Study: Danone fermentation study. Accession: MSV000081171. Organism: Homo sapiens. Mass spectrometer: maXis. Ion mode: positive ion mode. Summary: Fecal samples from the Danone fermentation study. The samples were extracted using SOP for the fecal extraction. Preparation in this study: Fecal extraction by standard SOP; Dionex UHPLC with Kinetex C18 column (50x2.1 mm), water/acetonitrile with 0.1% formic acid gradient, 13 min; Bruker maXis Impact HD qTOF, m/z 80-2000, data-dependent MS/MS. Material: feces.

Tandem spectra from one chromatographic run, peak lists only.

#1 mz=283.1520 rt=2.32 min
mz_values <- c(104.8689, 105.0345, 181.0833, 198.0226, 209.1324, 224.0870, 246.9221, 247.0793, 265.1107, 265.1387, 267.1659, 271.0490, 281.1367, 283.1517)
intensity_values <- c(3, 2, 3, 2, 2, 2, 3, 3, 2, 10, 3, 2, 12, 100)

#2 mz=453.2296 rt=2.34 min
mz_values <- c(84.0852, 123.0817, 216.0676, 240.9997, 266.0877, 281.0898, 283.1524, 331.0385, 341.0271, 355.1467, 363.1040, 375.0508, 435.2122, 453.2280)
intensity_values <- c(6, 7, 6, 7, 8, 6, 10, 6, 8, 8, 7, 6, 27, 100)

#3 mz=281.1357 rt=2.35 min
mz_values <- c(99.0451, 181.0856, 189.1478, 191.0678, 197.0101, 207.0995, 211.0517, 217.0832, 263.1276, 265.1423, 271.0890, 279.0919, 279.1222, 281.1347)
intensity_values <- c(4, 6, 3, 4, 4, 4, 9, 5, 4, 11, 5, 7, 4, 100)

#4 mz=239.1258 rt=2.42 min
mz_values <- c(105.0369, 126.0379, 147.0827, 152.9564, 163.0762, 175.0715, 182.9056, 193.0626, 195.1429, 213.0422, 214.9310, 220.1393, 221.1144, 239.1281)
intensity_values <- c(9, 11, 9, 8, 18, 7, 8, 8, 8, 9, 7, 8, 11, 100)

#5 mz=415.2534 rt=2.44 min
mz_values <- c(89.0605, 90.0605, 123.1169, 132.0776, 133.0846, 137.0969, 177.1102, 197.0106, 202.1073, 221.1434, 223.0292, 285.0667, 327.2010, 415.2578)
intensity_values <- c(57, 23, 9, 10, 100, 9, 21, 13, 9, 12, 13, 8, 15, 68)

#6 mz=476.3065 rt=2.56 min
mz_values <- c(89.0610, 133.0850, 151.0428, 177.1122, 207.0973, 221.1333, 233.0779, 261.1045, 265.1402, 267.1543, 334.0984, 459.2789, 460.2813, 476.3002)
intensity_values <- c(24, 39, 10, 21, 8, 12, 14, 8, 16, 31, 13, 100, 24, 69)

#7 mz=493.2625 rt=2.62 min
mz_values <- c(125.0638, 149.0596, 176.9843, 181.0513, 185.0773, 267.1560, 281.1131, 281.1391, 283.1585, 330.1480, 337.1635, 418.1137, 435.2234, 493.2601)
intensity_values <- c(10, 13, 11, 18, 23, 29, 18, 27, 14, 16, 15, 18, 28, 100)

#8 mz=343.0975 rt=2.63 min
mz_values <- c(87.0486, 105.0316, 153.0495, 163.0745, 163.1136, 164.0736, 173.0672, 181.0004, 181.0494, 191.1458, 194.0645, 195.0550, 341.2379, 343.0990)
intensity_values <- c(4, 15, 4, 100, 8, 8, 5, 7, 20, 4, 5, 5, 6, 8)

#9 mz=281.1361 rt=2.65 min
mz_values <- c(97.0995, 133.0854, 137.0562, 147.1189, 165.0831, 179.1451, 179.9879, 209.0906, 218.0622, 231.0319, 251.1198, 258.0873, 279.0770, 281.1375)
intensity_values <- c(8, 8, 8, 7, 11, 10, 9, 10, 9, 8, 14, 8, 11, 100)

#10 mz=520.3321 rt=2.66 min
mz_values <- c(87.0465, 89.0594, 133.0849, 177.1143, 181.0459, 251.0659, 252.0443, 277.0982, 291.1218, 337.0988, 349.1126, 503.3010, 512.1240, 520.3370)
intensity_values <- c(12, 35, 20, 27, 12, 17, 11, 22, 12, 34, 11, 100, 12, 59)

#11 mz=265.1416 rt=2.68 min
mz_values <- c(95.0481, 97.0317, 99.0358, 101.0086, 128.1145, 133.0989, 171.1173, 173.0977, 194.1859, 194.9857, 205.1227, 249.0655, 262.0595, 265.1392)
intensity_values <- c(8, 6, 7, 6, 6, 6, 11, 9, 9, 7, 10, 8, 6, 100)

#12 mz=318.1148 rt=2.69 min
mz_values <- c(85.0260, 105.0340, 106.0443, 111.0469, 127.0725, 128.0041, 128.9771, 129.0530, 130.0729, 149.0604, 149.0971, 150.0589, 157.0970, 223.1399)
intensity_values <- c(9, 21, 10, 10, 10, 9, 9, 11, 12, 100, 9, 85, 12, 12)

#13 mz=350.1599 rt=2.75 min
mz_values <- c(95.0714, 158.0649, 169.0493, 187.0574, 202.0517, 268.0907, 270.0706, 272.1276, 286.1072, 300.1258, 303.1148, 318.1310, 319.1358, 348.1535)
intensity_values <- c(14, 12, 34, 12, 18, 18, 14, 14, 22, 31, 18, 100, 24, 16)

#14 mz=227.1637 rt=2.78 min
mz_values <- c(99.0807, 109.1009, 119.0833, 123.0814, 127.0732, 127.1121, 149.1324, 151.1120, 167.1420, 169.1223, 191.1423, 209.1531, 210.1590, 227.1613)
intensity_values <- c(13, 30, 11, 28, 23, 100, 17, 42, 15, 9, 29, 99, 10, 51)

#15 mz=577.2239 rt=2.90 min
mz_values <- c(233.0762, 247.0931, 261.1101, 265.1458, 267.1564, 301.1441, 319.1137, 337.1032, 338.1158, 351.1436, 365.1341, 366.1381, 452.2987, 577.2290)
intensity_values <- c(9, 8, 18, 9, 70, 9, 10, 48, 11, 8, 43, 19, 8, 100)

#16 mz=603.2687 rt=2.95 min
mz_values <- c(181.0490, 209.0484, 227.0590, 228.0616, 245.0697, 246.0732, 263.0800, 264.0833, 415.1636, 416.1676, 417.1679, 433.1724)
intensity_values <- c(4, 5, 17, 3, 37, 4, 40, 5, 100, 23, 5, 6)

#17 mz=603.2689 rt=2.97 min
mz_values <- c(181.0490, 209.0513, 227.0585, 245.0693, 246.0740, 263.0806, 264.0826, 281.0917, 291.1147, 307.1519, 415.1644, 416.1674, 417.1645, 433.1723)
intensity_values <- c(2, 2, 14, 28, 2, 38, 3, 3, 2, 2, 100, 23, 4, 4)

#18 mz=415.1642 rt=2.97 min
mz_values <- c(133.0669, 171.0299, 173.0820, 191.0371, 205.0823, 209.0495, 227.0575, 228.0642, 245.0698, 263.0802, 264.0809, 281.0866, 323.1533, 415.1633)
intensity_values <- c(8, 12, 6, 6, 6, 17, 26, 6, 89, 57, 12, 7, 6, 100)

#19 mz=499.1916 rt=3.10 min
mz_values <- c(107.0488, 213.1068, 215.0853, 233.0829, 254.0201, 263.0846, 298.1142, 299.1265, 305.0258, 337.0976, 395.1157, 457.1603, 497.2838, 499.1945)
intensity_values <- c(19, 11, 11, 13, 11, 12, 12, 11, 12, 20, 15, 13, 15, 100)

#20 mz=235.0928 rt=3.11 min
mz_values <- c(97.0488, 97.0722, 121.0484, 193.1179, 197.0163, 200.0889, 203.0532, 215.0181, 215.0591, 217.1073, 217.1475, 233.0797, 233.1123, 235.0909)
intensity_values <- c(22, 29, 21, 28, 22, 21, 20, 21, 21, 30, 21, 60, 29, 100)

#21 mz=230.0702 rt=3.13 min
mz_values <- c(77.0396, 105.0332, 106.0372, 149.0602, 150.0624, 160.9912, 163.0275, 179.0014, 181.0381, 197.0110, 207.0525, 215.0228, 225.0639, 230.0698)
intensity_values <- c(3, 58, 4, 18, 12, 8, 7, 11, 4, 21, 7, 23, 7, 100)

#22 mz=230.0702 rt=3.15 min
mz_values <- c(105.0331, 106.0364, 149.0589, 150.0613, 163.0275, 179.0022, 181.0411, 197.0123, 198.0166, 207.0539, 212.0997, 215.0232, 225.0631, 230.0702)
intensity_values <- c(41, 7, 11, 11, 7, 9, 6, 21, 3, 6, 3, 32, 5, 100)

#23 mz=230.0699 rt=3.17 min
mz_values <- c(105.0331, 149.0578, 150.0651, 160.9883, 163.0284, 179.0005, 181.0336, 197.0114, 207.0553, 212.0990, 214.9902, 215.0224, 225.0647, 230.0697)
intensity_values <- c(59, 24, 14, 4, 10, 19, 6, 14, 5, 5, 5, 28, 11, 100)

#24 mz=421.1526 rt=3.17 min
mz_values <- c(149.0590, 150.0583, 199.0638, 211.0620, 211.0958, 212.0967, 213.1086, 215.0314, 229.0734, 233.0793, 247.0859, 285.0629, 315.0310, 421.1514)
intensity_values <- c(100, 5, 7, 8, 49, 6, 7, 7, 26, 6, 35, 5, 5, 94)

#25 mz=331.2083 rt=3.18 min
mz_values <- c(97.0654, 105.0309, 109.1000, 149.0591, 162.9137, 181.0628, 187.0166, 197.0138, 223.0823, 238.1756, 243.1111, 276.2115, 329.1897, 331.2093)
intensity_values <- c(3, 13, 3, 100, 3, 3, 4, 4, 4, 3, 3, 3, 5, 98)

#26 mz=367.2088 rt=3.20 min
mz_values <- c(180.9988, 195.0982, 234.1203, 247.0865, 251.1245, 284.1007, 293.1345, 309.1721, 348.1414, 349.1997, 365.1362, 365.1890, 365.2320, 367.2057)
intensity_values <- c(3, 4, 3, 3, 16, 4, 5, 5, 3, 6, 100, 18, 13, 62)

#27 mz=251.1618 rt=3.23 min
mz_values <- c(85.0666, 107.0884, 140.0772, 187.1529, 207.0841, 208.0863, 233.0516, 233.1156, 235.0787, 235.1075, 235.1342, 242.0274, 247.0869, 251.1615)
intensity_values <- c(4, 4, 6, 5, 6, 4, 4, 8, 5, 4, 5, 6, 9, 100)

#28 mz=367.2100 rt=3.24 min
mz_values <- c(193.0770, 242.0859, 249.1398, 251.1257, 252.1344, 287.1000, 291.1248, 293.1364, 309.1690, 349.0500, 352.2598, 365.1353, 365.1946, 367.2052)
intensity_values <- c(3, 3, 5, 24, 5, 3, 3, 3, 7, 3, 3, 100, 17, 80)

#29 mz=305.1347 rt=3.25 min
mz_values <- c(83.0830, 159.0966, 181.0538, 213.0174, 220.0787, 222.0578, 225.0999, 238.9921, 249.1278, 271.1664, 283.0196, 294.1263, 303.1649, 305.1385)
intensity_values <- c(8, 12, 9, 10, 9, 9, 11, 9, 10, 9, 9, 9, 21, 100)

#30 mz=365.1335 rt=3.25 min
mz_values <- c(148.0544, 165.0868, 167.0693, 197.0119, 218.0266, 233.0752, 251.1270, 267.1729, 278.1103, 291.1502, 349.1962, 363.1516, 363.1765, 365.1369)
intensity_values <- c(2, 2, 3, 2, 2, 2, 6, 2, 2, 3, 3, 2, 3, 100)

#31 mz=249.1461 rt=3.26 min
mz_values <- c(91.0135, 121.0533, 133.0604, 145.0627, 148.1220, 158.0735, 191.0449, 197.0097, 199.0803, 221.1441, 226.0831, 227.8802, 231.0999, 249.1451)
intensity_values <- c(3, 3, 3, 3, 4, 4, 3, 3, 4, 3, 4, 3, 3, 100)

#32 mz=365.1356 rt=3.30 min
mz_values <- c(167.0716, 179.0008, 197.0118, 215.0229, 251.1235, 267.0544, 281.1057, 309.1710, 347.1957, 349.2021, 363.1555, 363.1896, 363.2328, 365.1354)
intensity_values <- c(2, 2, 2, 1, 3, 3, 1, 2, 2, 3, 1, 2, 2, 100)

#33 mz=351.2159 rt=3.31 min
mz_values <- c(123.0759, 129.0906, 179.0223, 183.1001, 191.0628, 215.0229, 235.0920, 293.1379, 304.0947, 307.1511, 333.2045, 349.1663, 349.1947, 351.2130)
intensity_values <- c(5, 4, 7, 5, 6, 5, 16, 11, 5, 9, 5, 13, 10, 100)

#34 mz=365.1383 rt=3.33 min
mz_values <- c(107.0487, 149.0202, 163.1559, 187.0530, 215.0767, 221.2608, 243.1091, 251.1228, 285.1794, 293.1339, 362.8630, 363.1768, 363.2106, 365.1367)
intensity_values <- c(2, 2, 1, 1, 1, 2, 2, 1, 2, 2, 1, 4, 5, 100)

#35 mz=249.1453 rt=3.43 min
mz_values <- c(79.0545, 85.0638, 137.0952, 189.1318, 197.0011, 201.0087, 203.0998, 204.9688, 227.1081, 231.1026, 231.1359, 237.1056, 243.0666, 249.1457)
intensity_values <- c(3, 2, 3, 2, 6, 3, 2, 3, 3, 3, 3, 3, 4, 100)

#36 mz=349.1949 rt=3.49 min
mz_values <- c(105.0350, 127.0788, 177.0938, 204.0510, 219.1058, 222.1038, 223.1027, 257.1304, 295.1582, 302.9319, 322.7231, 331.1890, 347.1827, 349.1982)
intensity_values <- c(14, 10, 7, 11, 8, 8, 7, 11, 8, 9, 8, 11, 14, 100)

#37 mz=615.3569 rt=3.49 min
mz_values <- c(89.0574, 133.0831, 177.1137, 243.1494, 299.1625, 337.1071, 343.1693, 355.1061, 365.1455, 365.1852, 377.1598, 381.2312, 613.2309, 613.2979)
intensity_values <- c(45, 39, 48, 33, 32, 89, 49, 32, 80, 28, 29, 30, 52, 100)

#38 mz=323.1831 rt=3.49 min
mz_values <- c(106.0367, 123.0372, 126.0887, 137.0027, 160.9890, 189.1632, 201.0423, 249.1449, 257.1831, 281.9095, 299.0476, 321.1689, 321.2369, 323.1815)
intensity_values <- c(8, 14, 10, 9, 10, 9, 11, 11, 9, 9, 8, 9, 8, 100)

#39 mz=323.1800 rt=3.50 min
mz_values <- c(99.0442, 166.0703, 173.1296, 177.1325, 204.0904, 225.1604, 249.1458, 286.0949, 301.0923, 303.1396, 307.1976, 319.1040, 321.1641, 323.1835)
intensity_values <- c(7, 7, 9, 9, 8, 9, 10, 9, 8, 8, 8, 7, 14, 100)

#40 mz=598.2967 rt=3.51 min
mz_values <- c(184.0725, 209.0857, 257.0828, 283.0847, 307.1678, 333.0853, 337.1010, 362.1852, 446.9263, 470.2653, 471.2679, 595.3464, 596.3408, 598.2955)
intensity_values <- c(100, 11, 10, 14, 18, 11, 10, 10, 10, 24, 12, 36, 21, 55)

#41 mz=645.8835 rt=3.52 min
mz_values <- c(107.0490, 133.0842, 144.0753, 149.0600, 210.1240, 313.0982, 335.1857, 337.1044, 338.1100, 343.1521, 349.2009, 433.2287, 474.6801, 645.8746)
intensity_values <- c(10, 10, 9, 10, 13, 12, 19, 100, 10, 11, 9, 10, 9, 11)

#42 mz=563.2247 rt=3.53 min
mz_values <- c(149.0588, 249.1074, 249.1476, 251.1560, 335.1865, 337.1048, 337.1976, 338.1067, 339.1098, 339.1762, 349.1864, 365.1343)
intensity_values <- c(2, 23, 5, 2, 3, 100, 3, 14, 4, 2, 2, 2)

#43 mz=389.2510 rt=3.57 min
mz_values <- c(120.8837, 153.0585, 169.0964, 177.0579, 194.8092, 205.1185, 235.0944, 277.1113, 317.3270, 320.1004, 333.1697, 369.2442, 370.1410, 389.2503)
intensity_values <- c(3, 3, 3, 4, 3, 4, 3, 3, 3, 3, 3, 5, 4, 100)

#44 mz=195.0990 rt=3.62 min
mz_values <- c(98.9822, 121.1046, 123.1139, 127.0495, 133.1025, 135.0390, 135.0848, 151.0763, 154.9417, 167.1070, 170.1120, 185.2294, 190.9425, 195.1010)
intensity_values <- c(7, 8, 8, 7, 11, 8, 9, 8, 6, 6, 5, 9, 6, 100)

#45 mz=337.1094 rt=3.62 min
mz_values <- c(124.1217, 146.0619, 209.1938, 241.0046, 256.0856, 289.1149, 321.1499, 335.0545, 335.1829)
intensity_values <- c(5, 5, 5, 5, 4, 4, 4, 4, 100)

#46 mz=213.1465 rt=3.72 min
mz_values <- c(83.0856, 105.0371, 108.0913, 125.9906, 133.0988, 147.0792, 150.0676, 151.0602, 156.9918, 182.0616, 187.1476, 195.1383, 205.9383, 213.1468)
intensity_values <- c(11, 9, 6, 6, 12, 7, 12, 7, 6, 9, 7, 6, 8, 100)

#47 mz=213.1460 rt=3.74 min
mz_values <- c(94.9771, 99.0438, 107.0821, 111.0152, 123.1152, 125.9927, 134.1044, 135.1145, 149.0595, 149.9387, 150.0604, 163.0398, 194.1668, 213.1479)
intensity_values <- c(6, 9, 5, 7, 5, 7, 6, 6, 11, 7, 17, 5, 6, 100)

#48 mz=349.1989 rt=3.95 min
mz_values <- c(99.0452, 123.0456, 139.0727, 147.1213, 149.0564, 166.0851, 214.0763, 221.0775, 251.1187, 261.1277, 280.1074, 305.1954, 315.1960, 349.1974)
intensity_values <- c(6, 7, 7, 6, 11, 5, 6, 5, 8, 11, 6, 5, 6, 100)

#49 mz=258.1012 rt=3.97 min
mz_values <- c(105.0332, 106.0367, 117.0903, 160.9888, 163.0744, 164.0795, 179.0000, 191.0584, 197.0125, 197.0840, 206.0880, 209.0672, 215.0217, 258.1013)
intensity_values <- c(34, 14, 12, 14, 23, 24, 27, 10, 44, 20, 20, 10, 71, 100)

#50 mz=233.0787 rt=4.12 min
mz_values <- c(136.9365, 168.1780, 185.0371, 190.9678, 197.0107, 197.0479, 209.9653, 215.0138, 216.9556, 217.9586, 221.0780, 223.0577, 231.1016, 233.0776)
intensity_values <- c(2, 2, 2, 3, 2, 3, 2, 4, 3, 3, 2, 2, 2, 100)

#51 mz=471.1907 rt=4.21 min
mz_values <- c(176.1114, 189.0478, 189.1107, 227.0602, 227.1329, 245.0724, 245.1336, 261.1128, 263.0793, 281.0885, 301.0997, 319.1080, 372.3609, 471.1911)
intensity_values <- c(5, 6, 11, 13, 6, 28, 7, 45, 30, 7, 13, 10, 6, 100)

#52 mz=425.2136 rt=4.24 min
mz_values <- c(107.0844, 109.1009, 120.9740, 123.0433, 137.0554, 152.9968, 155.0841, 158.0362, 273.1111, 365.0268, 387.2956, 423.2102, 423.2441, 425.2142)
intensity_values <- c(16, 12, 11, 11, 12, 18, 13, 13, 17, 11, 12, 14, 22, 100)

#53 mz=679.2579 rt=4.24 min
mz_values <- c(227.0594, 285.1004, 337.1036, 338.1059, 339.0480, 351.2181, 353.1559, 355.1826, 363.2103, 365.1365, 365.1933, 365.3981, 366.1374, 367.1394)
intensity_values <- c(5, 6, 57, 12, 3, 5, 3, 3, 4, 100, 3, 4, 31, 6)

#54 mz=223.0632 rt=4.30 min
mz_values <- c(83.0845, 106.0348, 125.0970, 135.0522, 158.0406, 179.0238, 183.0298, 188.1220, 202.1033, 206.9729, 207.0317, 209.0113, 215.0339, 219.1100)
intensity_values <- c(47, 47, 46, 51, 58, 58, 58, 42, 51, 42, 75, 100, 56, 65)

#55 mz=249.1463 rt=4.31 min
mz_values <- c(151.1231, 161.0658, 163.0779, 175.1500, 178.9987, 194.1913, 196.1750, 205.1293, 219.0493, 230.0958, 231.0503, 236.1150, 249.1453)
intensity_values <- c(5, 4, 5, 3, 4, 6, 6, 5, 4, 5, 6, 7, 100)

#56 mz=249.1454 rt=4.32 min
mz_values <- c(83.0470, 105.0351, 131.0809, 167.0926, 180.0721, 191.0188, 193.0792, 198.9856, 201.0895, 202.9990, 215.0201, 216.0305, 238.9124, 249.1441)
intensity_values <- c(7, 9, 7, 7, 7, 6, 7, 10, 8, 9, 11, 7, 8, 100)

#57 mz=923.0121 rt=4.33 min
mz_values <- c(245.9397, 246.9202, 247.9324, 319.9328, 321.9294, 453.9439, 545.9597, 565.9624, 657.9684, 677.9755, 678.9683, 789.9933, 791.0018, 923.0150)
intensity_values <- c(8, 6, 10, 10, 10, 9, 8, 21, 9, 45, 6, 62, 8, 100)

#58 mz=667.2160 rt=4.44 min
mz_values <- c(335.1938, 337.1061, 338.1054, 339.1184, 351.2224, 353.0344, 353.0989, 353.2250, 354.1025, 365.1366, 461.2384, 491.2160, 605.1363, 665.3498)
intensity_values <- c(3, 43, 10, 3, 4, 3, 100, 5, 21, 4, 3, 3, 3, 3)

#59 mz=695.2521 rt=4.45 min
mz_values <- c(163.0662, 229.0175, 243.0942, 247.0998, 337.1108, 353.1003, 354.1016, 355.1281, 365.1376, 365.2693, 366.1369, 367.2063, 411.0721, 540.5760)
intensity_values <- c(8, 9, 10, 9, 10, 100, 14, 9, 66, 11, 25, 9, 9, 9)

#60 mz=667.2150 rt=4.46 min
mz_values <- c(337.1046, 338.1082, 339.1140, 353.0987, 354.1021, 355.1071)
intensity_values <- c(52, 10, 2, 100, 15, 5)
